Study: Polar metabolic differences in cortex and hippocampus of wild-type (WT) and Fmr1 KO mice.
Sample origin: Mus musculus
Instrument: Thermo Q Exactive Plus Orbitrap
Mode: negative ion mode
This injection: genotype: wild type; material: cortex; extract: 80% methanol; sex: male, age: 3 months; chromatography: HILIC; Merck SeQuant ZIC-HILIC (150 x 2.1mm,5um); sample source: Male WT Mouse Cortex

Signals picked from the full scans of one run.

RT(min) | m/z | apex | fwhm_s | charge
10.95 | 306.006 | 1.1e5 | 17 | 1
10.95 | 206.030 | 5.8e4 | 15 | -
10.95 | 114.018 | 3.7e4 | 7 | -
10.98 | 85.028 | 2.1e5 | 9 | -
10.98 | 177.077 | 4.8e4 | 9 | -
10.98 | 359.002 | 4.1e4 | 13 | -
10.98 | 116.024 | 3.6e4 | 7 | -
10.98 | 229.046 | 1.9e5 | 29 | -
11.00 | 247.057 | 2.9e5 | 19 | 1
11.00 | 80.964 | 7.8e4 | 80 | -
11.00 | 93.008 | 4.4e4 | 12 | -
11.01 | 262.076 | 6.3e4 | 15 | -
11.03 | 88.987 | 1.2e5 | 16 | -
11.03 | 168.990 | 9.6e4 | 23 | -
11.03 | 328.044 | 4.7e4 | 20 | -
11.03 | 137.060 | 3.8e4 | 19 | -
11.03 | 294.993 | 3.6e5 | 28 | -
11.05 | 372.971 | 1.3e5 | 29 | 1
11.05 | 174.936 | 1.1e5 | 20 | -
11.05 | 519.995 | 7.4e4 | 16 | -
11.05 | 372.985 | 6.7e4 | 12 | -
11.05 | 504.930 | 6.7e4 | 13 | 1
11.05 | 885.042 | 6.1e4 | 13 | -
11.05 | 282.953 | 3.7e4 | 10 | -
11.05 | 235.170 | 3.6e4 | 80 | -
11.06 | 561.978 | 8.6e4 | 12 | 1
11.06 | 404.044 | 5.4e4 | 29 | 1
11.06 | 282.084 | 3.8e4 | 16 | -
11.08 | 180.521 | 9.8e4 | 19 | -
11.08 | 237.099 | 4.5e4 | 19 | -
11.08 | 356.990 | 3.6e4 | 9 | -
11.08 | 340.993 | 8.8e4 | 19 | 1
11.10 | 129.091 | 2.2e5 | 184 | -
11.10 | 463.986 | 1.4e5 | 19 | 1
11.10 | 131.034 | 1.2e5 | 9 | -
11.10 | 191.046 | 6.9e4 | 9 | -
11.10 | 190.994 | 6.0e4 | 6 | -
11.10 | 93.016 | 4.2e4 | 86 | -
11.10 | 186.114 | 3.8e4 | 29 | -
11.10 | 463.999 | 1.7e5 | 17 | -
11.12 | 191.010 | 3.0e5 | 13 | -
11.12 | 191.008 | 1.3e5 | 19 | -
11.12 | 782.014 | 6.3e4 | 15 | -
11.12 | 293.045 | 5.5e4 | 23 | -
11.12 | 190.999 | 4.9e4 | 9 | -
11.12 | 194.936 | 4.8e4 | 31 | -
11.12 | 110.999 | 4.7e4 | 51 | -
11.15 | 621.038 | 6.9e4 | 22 | -
11.15 | 191.104 | 6.7e4 | 12 | -
11.15 | 130.997 | 6.0e4 | 25 | -
11.15 | 206.163 | 3.7e4 | 9 | -
11.17 | 217.016 | 4.9e4 | 25 | -
11.17 | 436.956 | 3.8e4 | 19 | -
11.20 | 147.029 | 2.0e5 | 31 | -
11.20 | 293.997 | 1.1e5 | 25 | -
11.20 | 98.955 | 9.9e4 | 19 | -
11.20 | 140.965 | 4.2e4 | 10 | -
11.20 | 539.984 | 4.1e4 | 13 | -
11.20 | 99.019 | 3.7e4 | 22 | -
11.22 | 212.988 | 2.3e5 | 19 | -
11.22 | 625.187 | 1.5e5 | 16 | 1
11.22 | 126.988 | 9.9e4 | 16 | -
11.22 | 194.927 | 9.4e4 | 17 | -
11.22 | 931.878 | 8.7e4 | 7 | -
11.24 | 358.055 | 2.3e5 | 24 | -
11.24 | 190.991 | 8.9e4 | 17 | -
11.24 | 190.934 | 7.7e4 | 15 | -
11.24 | 118.941 | 7.0e4 | 17 | -
11.24 | 79.956 | 6.3e4 | 26 | -
11.24 | 111.011 | 4.5e4 | 10 | -
11.24 | 89.026 | 3.8e4 | 7 | -
11.27 | 131.035 | 1.4e5 | 10 | -
11.27 | 432.971 | 1.3e5 | 19 | -
11.27 | 986.517 | 8.8e4 | 7 | -
11.27 | 154.998 | 7.3e4 | 23 | -
11.27 | 146.035 | 6.0e4 | 19 | -
11.27 | 230.999 | 5.6e4 | 20 | -
11.27 | 173.117 | 5.1e4 | 28 | -
11.27 | 216.088 | 4.8e4 | 22 | -
11.27 | 158.046 | 4.4e4 | 13 | -
11.27 | 114.018 | 4.4e4 | 16 | -
11.27 | 304.068 | 3.9e4 | 23 | -
11.27 | 154.061 | 3.7e4 | 6 | -
11.29 | 128.071 | 6.2e4 | 20 | -
11.29 | 931.598 | 5.5e4 | 6 | -
11.29 | 160.051 | 5.1e4 | 22 | -
11.29 | 133.040 | 4.5e4 | 17 | -
11.29 | 155.107 | 4.0e4 | 55 | -
11.29 | 135.055 | 4.0e4 | 23 | -
11.29 | 210.078 | 3.8e4 | 15 | -
11.32 | 93.008 | 6.2e4 | 19 | -
11.32 | 213.001 | 5.2e4 | 17 | -
11.32 | 882.830 | 5.1e4 | 6 | -
11.32 | 125.034 | 4.9e4 | 44 | -
11.32 | 190.073 | 4.4e4 | 17 | -
11.32 | 97.039 | 4.3e4 | 16 | -
11.34 | 368.999 | 3.7e5 | 22 | 1
11.34 | 90.970 | 3.0e5 | 62 | -
11.34 | 145.051 | 2.4e5 | 17 | -
11.34 | 163.062 | 1.5e5 | 28 | -
11.34 | 157.051 | 1.3e5 | 26 | -
11.34 | 150.066 | 8.6e4 | 17 | -
11.34 | 82.040 | 7.4e4 | 17 | -
11.34 | 124.050 | 7.3e4 | 15 | -
11.34 | 187.144 | 6.5e4 | 17 | -
11.34 | 560.034 | 6.3e4 | 15 | 1
11.34 | 231.532 | 5.9e4 | 13 | -
11.34 | 124.039 | 5.0e4 | 13 | -
11.34 | 172.062 | 4.9e4 | 19 | -
11.34 | 198.953 | 3.6e4 | 12 | -
11.35 | 481.978 | 7.3e4 | 18 | 1
11.37 | 83.024 | 2.3e5 | 23 | -
11.37 | 148.051 | 1.8e5 | 25 | -
11.37 | 122.035 | 1.6e5 | 25 | -
11.37 | 136.051 | 1.4e5 | 23 | -
11.37 | 133.051 | 1.1e5 | 23 | -
11.37 | 187.024 | 7.8e4 | 16 | -
11.37 | 107.024 | 7.8e4 | 17 | -
11.37 | 175.062 | 7.7e4 | 22 | -
11.37 | 162.066 | 7.4e4 | 26 | -
11.37 | 189.078 | 6.3e4 | 17 | -
11.37 | 149.046 | 6.3e4 | 17 | -
11.37 | 198.077 | 5.8e4 | 20 | -
11.37 | 177.077 | 5.7e4 | 19 | -
11.37 | 103.058 | 4.3e4 | 22 | -
11.37 | 119.024 | 4.0e4 | 22 | -
11.37 | 157.013 | 3.8e4 | 15 | -
11.39 | 131.035 | 1.2e5 | 6 | -
11.39 | 882.725 | 5.6e4 | 9 | -
11.39 | 986.694 | 5.1e4 | 13 | -
11.39 | 525.020 | 3.8e5 | 17 | 1
11.39 | 301.531 | 9.7e4 | 19 | 2
11.41 | 208.534 | 6.4e4 | 15 | -
11.42 | 292.892 | 5.3e4 | 12 | -
11.44 | 484.049 | 1.9e5 | 15 | 1
11.44 | 262.006 | 4.2e4 | 17 | -
11.44 | 189.131 | 3.9e4 | 111 | -
11.44 | 282.029 | 9.9e4 | 15 | -
11.46 | 124.006 | 3.8e5 | 22 | -
11.47 | 399.010 | 1.3e5 | 20 | 1
11.47 | 626.053 | 5.4e4 | 17 | 1
11.49 | 432.126 | 1.4e5 | 19 | -
11.49 | 74.992 | 8.6e4 | 85 | -
11.49 | 145.061 | 4.3e4 | 19 | -
11.49 | 220.178 | 3.7e4 | 6 | -
11.51 | 131.034 | 1.8e5 | 6 | -
11.51 | 130.040 | 1.8e5 | 29 | -
11.51 | 962.462 | 4.9e4 | 6 | -
11.51 | 138.019 | 4.2e4 | 96 | -
11.51 | 103.039 | 4.1e4 | 75 | -
11.51 | 228.089 | 3.7e4 | 7 | -
11.54 | 885.506 | 1.1e5 | 6 | -
11.54 | 962.679 | 7.2e4 | 9 | -
11.54 | 216.135 | 6.8e4 | 19 | -
11.58 | 131.081 | 8.6e4 | 19 | -
11.58 | 885.425 | 8.4e4 | 6 | -
11.63 | 175.062 | 5.3e4 | 7 | -
11.63 | 376.100 | 5.0e4 | 20 | 1
11.63 | 95.024 | 3.8e4 | 6 | -
11.66 | 885.467 | 1.2e5 | 4 | -
11.66 | 91.029 | 1.1e5 | 10 | -
11.66 | 338.049 | 9.7e4 | 26 | 1
11.66 | 157.051 | 8.2e4 | 7 | -
11.66 | 398.956 | 6.1e4 | 19 | -
11.66 | 186.078 | 6.1e4 | 9 | -
11.66 | 191.010 | 5.7e4 | 17 | -
11.66 | 338.967 | 5.3e4 | 17 | -
11.68 | 922.444 | 7.8e4 | 6 | -
11.68 | 144.110 | 3.8e4 | 32 | -
11.68 | 169.492 | 3.8e4 | 13 | -
11.70 | 436.968 | 8.3e4 | 16 | 1
11.70 | 382.953 | 7.1e4 | 20 | -
11.70 | 480.931 | 7.0e4 | 20 | -
11.70 | 700.968 | 6.9e4 | 14 | -
11.70 | 191.012 | 4.7e4 | 10 | -
11.70 | 137.060 | 4.0e4 | 48 | -
11.70 | 925.944 | 3.9e4 | 7 | -
11.70 | 438.948 | 3.9e4 | 22 | -
11.73 | 678.985 | 2.0e5 | 13 | -
11.73 | 418.955 | 1.1e5 | 22 | -
11.73 | 241.012 | 9.8e4 | 20 | 1
11.73 | 272.089 | 6.2e4 | 35 | -
11.73 | 496.933 | 5.7e4 | 19 | 1
11.73 | 478.922 | 5.2e4 | 22 | 1
11.73 | 220.146 | 4.4e4 | 13 | -
11.73 | 376.945 | 5.6e4 | 19 | -
11.73 | 223.001 | 3.8e4 | 16 | -
11.76 | 458.948 | 1.1e5 | 19 | -
11.78 | 416.966 | 1.5e5 | 18 | 1
11.78 | 464.098 | 1.3e5 | 13 | -
11.78 | 660.975 | 6.8e4 | 12 | 1
11.78 | 404.095 | 5.4e4 | 13 | 1
11.78 | 161.045 | 4.1e4 | 13 | -
11.78 | 404.131 | 3.5e5 | 17 | -
11.80 | 159.985 | 9.5e4 | 19 | -
11.80 | 254.913 | 9.1e4 | 47 | -
11.83 | 405.135 | 5.5e4 | 19 | 1
11.85 | 112.050 | 3.8e5 | 12 | -
11.85 | 342.960 | 8.7e4 | 16 | 1
11.85 | 236.902 | 7.9e4 | 37 | -
11.85 | 173.046 | 4.5e4 | 6 | -
11.85 | 390.116 | 1.6e5 | 16 | 1
11.87 | 83.024 | 3.2e5 | 9 | -
11.87 | 145.051 | 2.7e5 | 7 | -
11.87 | 122.035 | 1.6e5 | 7 | -
11.87 | 92.024 | 1.3e5 | 9 | -
11.87 | 107.024 | 1.1e5 | 7 | -
11.87 | 159.113 | 1.1e5 | 23 | -
11.87 | 175.062 | 1.0e5 | 9 | -
11.87 | 147.067 | 9.1e4 | 7 | -
11.87 | 110.035 | 9.1e4 | 9 | -
11.87 | 186.078 | 8.7e4 | 7 | -
11.87 | 176.935 | 8.6e4 | 61 | -
11.87 | 124.050 | 7.8e4 | 7 | -
11.87 | 189.077 | 6.9e4 | 9 | -
11.87 | 125.034 | 6.5e4 | 7 | -
11.87 | 198.078 | 6.3e4 | 7 | -
11.87 | 137.035 | 6.2e4 | 9 | -
11.87 | 93.008 | 6.2e4 | 7 | -
11.87 | 95.024 | 6.1e4 | 13 | -
11.87 | 144.056 | 5.9e4 | 7 | -
11.87 | 187.062 | 5.9e4 | 12 | -
11.87 | 160.051 | 5.8e4 | 7 | -
11.87 | 202.073 | 5.6e4 | 7 | -
11.87 | 177.077 | 5.6e4 | 9 | -
11.87 | 149.046 | 5.4e4 | 13 | -
11.87 | 201.077 | 5.3e4 | 6 | -
11.87 | 119.024 | 5.3e4 | 7 | -
11.87 | 133.040 | 5.1e4 | 6 | -
11.87 | 166.061 | 4.7e4 | 6 | -
11.87 | 172.062 | 4.6e4 | 6 | -
11.87 | 116.024 | 4.4e4 | 6 | -
11.87 | 138.066 | 4.4e4 | 6 | -
11.87 | 139.050 | 4.2e4 | 7 | -
11.87 | 103.039 | 4.0e4 | 51 | -
11.87 | 138.030 | 3.9e4 | 6 | -
11.87 | 146.035 | 3.7e4 | 7 | -
11.87 | 440.937 | 3.7e4 | 19 | -
11.90 | 194.946 | 8.1e4 | 57 | -
11.92 | 254.991 | 1.9e5 | 16 | -
11.95 | 121.028 | 3.0e5 | 45 | -
11.95 | 130.086 | 2.1e5 | 55 | -
11.95 | 304.061 | 1.4e5 | 17 | 1
11.95 | 110.999 | 3.9e4 | 87 | -
11.97 | 532.968 | 4.6e4 | 13 | 2
12.02 | 126.055 | 6.3e4 | 25 | -
12.02 | 120.995 | 5.2e4 | 16 | -
12.02 | 565.934 | 4.8e4 | 16 | 1
12.02 | 641.930 | 5.2e4 | 20 | 1
12.04 | 545.951 | 7.9e4 | 19 | 1
12.04 | 543.968 | 4.8e4 | 9 | -
12.04 | 601.010 | 3.9e4 | 22 | 1
12.07 | 204.033 | 1.4e5 | 25 | -
12.07 | 248.023 | 1.2e5 | 22 | -
12.09 | 271.473 | 1.0e5 | 19 | -
12.09 | 123.901 | 5.1e4 | 48 | -
12.19 | 174.946 | 2.5e5 | 81 | -
12.19 | 234.913 | 1.4e5 | 51 | -
12.19 | 132.867 | 8.4e4 | 35 | -
12.19 | 294.029 | 5.1e4 | 18 | 1
12.19 | 386.034 | 1.1e5 | 15 | -
12.21 | 543.969 | 4.9e4 | 10 | -
12.21 | 134.864 | 4.9e4 | 36 | -
12.21 | 140.964 | 3.7e4 | 31 | -
12.22 | 485.199 | 5.4e4 | 17 | -
12.24 | 112.050 | 3.3e5 | 16 | -
12.24 | 131.035 | 1.7e5 | 6 | -
12.24 | 252.924 | 1.0e5 | 42 | -
12.24 | 312.891 | 6.1e4 | 44 | -
12.24 | 323.146 | 9.2e4 | 20 | -
12.26 | 143.107 | 2.6e5 | 22 | -
12.26 | 242.873 | 6.7e4 | 42 | -
12.26 | 176.941 | 4.2e4 | 36 | -
12.26 | 196.928 | 4.1e4 | 44 | -
12.26 | 198.917 | 3.8e4 | 61 | -
12.29 | 145.051 | 3.0e5 | 12 | -
12.29 | 149.046 | 8.3e4 | 12 | -
12.29 | 119.024 | 6.5e4 | 10 | -
12.29 | 202.073 | 6.2e4 | 12 | -
12.29 | 216.089 | 5.2e4 | 12 | -
12.29 | 166.061 | 4.2e4 | 10 | -
12.29 | 99.019 | 3.9e4 | 9 | -
12.29 | 224.915 | 3.7e4 | 22 | -
12.31 | 216.928 | 7.8e4 | 87 | -
12.31 | 177.077 | 6.8e4 | 10 | -
12.31 | 236.870 | 6.6e4 | 32 | -
12.31 | 187.062 | 6.6e4 | 13 | -
12.31 | 136.948 | 6.1e4 | 71 | -
12.31 | 116.024 | 5.0e4 | 12 | -
12.34 | 162.959 | 4.2e4 | 20 | -
12.36 | 152.926 | 4.3e4 | 39 | -
12.38 | 162.892 | 4.9e4 | 36 | -
12.41 | 234.872 | 1.1e5 | 30 | -
12.43 | 238.870 | 1.2e5 | 33 | -
12.43 | 189.003 | 7.3e4 | 17 | -
12.46 | 145.051 | 3.7e5 | 15 | -
12.46 | 122.035 | 2.7e5 | 16 | -
12.46 | 134.035 | 2.2e5 | 16 | -
12.46 | 110.023 | 1.7e5 | 9 | -
12.46 | 286.057 | 1.5e5 | 19 | 1
12.46 | 189.077 | 1.3e5 | 15 | -
12.46 | 186.078 | 1.3e5 | 16 | -
12.46 | 107.024 | 1.1e5 | 13 | -
12.46 | 177.077 | 9.5e4 | 16 | -
12.46 | 144.056 | 8.9e4 | 15 | -
12.46 | 198.078 | 7.7e4 | 17 | -
12.46 | 164.046 | 7.3e4 | 6 | -
12.46 | 184.062 | 6.9e4 | 15 | -
12.46 | 304.068 | 6.5e4 | 16 | -
12.46 | 152.046 | 6.2e4 | 16 | -
12.46 | 214.072 | 5.6e4 | 6 | -
12.46 | 228.089 | 5.2e4 | 4 | -
12.46 | 150.030 | 4.9e4 | 15 | -
12.46 | 119.060 | 4.1e4 | 13 | -
12.48 | 83.024 | 3.3e5 | 15 | -
12.48 | 113.034 | 3.8e4 | 15 | -
12.51 | 239.871 | 6.2e4 | 33 | -
12.51 | 175.043 | 4.9e4 | 90 | -
12.53 | 143.107 | 2.6e5 | 19 | -
12.55 | 110.023 | 2.9e5 | 6 | -
12.55 | 533.174 | 6.5e4 | 17 | 1
12.55 | 238.128 | 5.0e4 | 208 | -
12.58 | 131.035 | 2.4e5 | 7 | -
12.58 | 91.029 | 2.1e5 | 26 | -
12.58 | 118.040 | 1.8e5 | 17 | -
12.58 | 150.066 | 1.3e5 | 16 | -
12.58 | 230.151 | 1.1e5 | 23 | 1
12.58 | 147.067 | 1.1e5 | 16 | -
12.58 | 149.046 | 1.0e5 | 13 | -
12.58 | 93.008 | 9.2e4 | 16 | -
12.58 | 119.024 | 8.5e4 | 15 | -
12.58 | 202.073 | 8.0e4 | 15 | -
12.58 | 133.040 | 7.9e4 | 17 | -
12.58 | 190.073 | 6.1e4 | 13 | -
12.58 | 138.066 | 5.9e4 | 15 | -
12.58 | 201.078 | 5.7e4 | 6 | -
12.58 | 158.046 | 5.7e4 | 15 | -
12.58 | 151.050 | 5.1e4 | 13 | -
12.58 | 244.167 | 5.0e4 | 20 | -
12.58 | 210.078 | 4.9e4 | 10 | -
12.58 | 120.019 | 4.9e4 | 13 | -
12.58 | 188.057 | 4.8e4 | 9 | -
12.58 | 174.066 | 4.8e4 | 10 | -
12.58 | 134.071 | 4.8e4 | 15 | -
12.58 | 183.067 | 4.3e4 | 10 | -
12.58 | 159.030 | 4.3e4 | 6 | -
12.58 | 108.055 | 4.2e4 | 15 | -
12.58 | 213.089 | 4.1e4 | 10 | -
12.58 | 174.078 | 3.7e4 | 12 | -
12.61 | 462.004 | 6.5e4 | 16 | 1
12.63 | 265.057 | 1.7e5 | 25 | -
12.63 | 132.029 | 1.2e5 | 97 | -
12.63 | 284.041 | 1.1e5 | 15 | -
12.63 | 130.050 | 7.3e4 | 131 | -
12.63 | 196.061 | 7.1e4 | 22 | -
12.63 | 203.088 | 6.6e4 | 23 | -
12.63 | 440.021 | 6.5e4 | 16 | 1
12.63 | 364.026 | 6.5e4 | 17 | -
12.65 | 342.044 | 3.4e5 | 16 | -
12.65 | 216.051 | 1.4e5 | 16 | -
12.65 | 358.019 | 4.7e4 | 17 | -
12.65 | 219.066 | 3.7e4 | 17 | -
12.65 | 319.064 | 1.9e5 | 25 | -
12.67 | 159.527 | 5.8e4 | 16 | -
12.68 | 343.048 | 4.7e4 | 16 | -
12.70 | 128.034 | 3.9e5 | 87 | -
12.70 | 121.028 | 2.8e5 | 9 | -
12.70 | 313.186 | 1.7e5 | 26 | -
12.70 | 117.018 | 1.5e5 | 41 | -
12.70 | 146.045 | 1.3e5 | 80 | -
12.70 | 185.090 | 7.4e4 | 23 | -
12.70 | 287.039 | 4.6e4 | 26 | -
12.75 | 158.046 | 4.7e4 | 6 | -
12.77 | 131.035 | 1.7e5 | 7 | -
12.77 | 216.089 | 4.9e4 | 10 | -
12.77 | 201.077 | 4.2e4 | 12 | -
12.77 | 164.046 | 4.1e4 | 9 | -
12.77 | 119.060 | 3.9e4 | 6 | -
12.80 | 308.072 | 7.0e4 | 124 | -
12.84 | 194.939 | 4.1e4 | 23 | -
12.87 | 124.006 | 2.6e5 | 33 | -
12.87 | 209.009 | 1.0e5 | 25 | -
12.87 | 201.113 | 3.9e4 | 160 | -
12.89 | 130.086 | 1.8e5 | 9 | -
12.89 | 328.059 | 6.4e4 | 178 | 1
12.92 | 112.050 | 3.2e5 | 7 | -
12.92 | 143.107 | 2.8e5 | 12 | -
12.92 | 131.035 | 1.3e5 | 7 | -
12.94 | 118.950 | 6.1e4 | 33 | -
12.94 | 153.066 | 4.7e4 | 30 | -
12.97 | 162.958 | 5.1e4 | 42 | -
12.97 | 136.948 | 5.1e4 | 36 | -
12.99 | 131.035 | 1.9e5 | 6 | -
12.99 | 188.057 | 4.1e4 | 12 | -
13.06 | 112.050 | 3.6e5 | 7 | -
13.06 | 121.028 | 3.0e5 | 17 | -
13.06 | 130.086 | 2.1e5 | 25 | -
13.06 | 131.035 | 1.6e5 | 4 | -
13.16 | 112.050 | 3.9e5 | 7 | -
13.16 | 148.051 | 3.6e5 | 7 | -
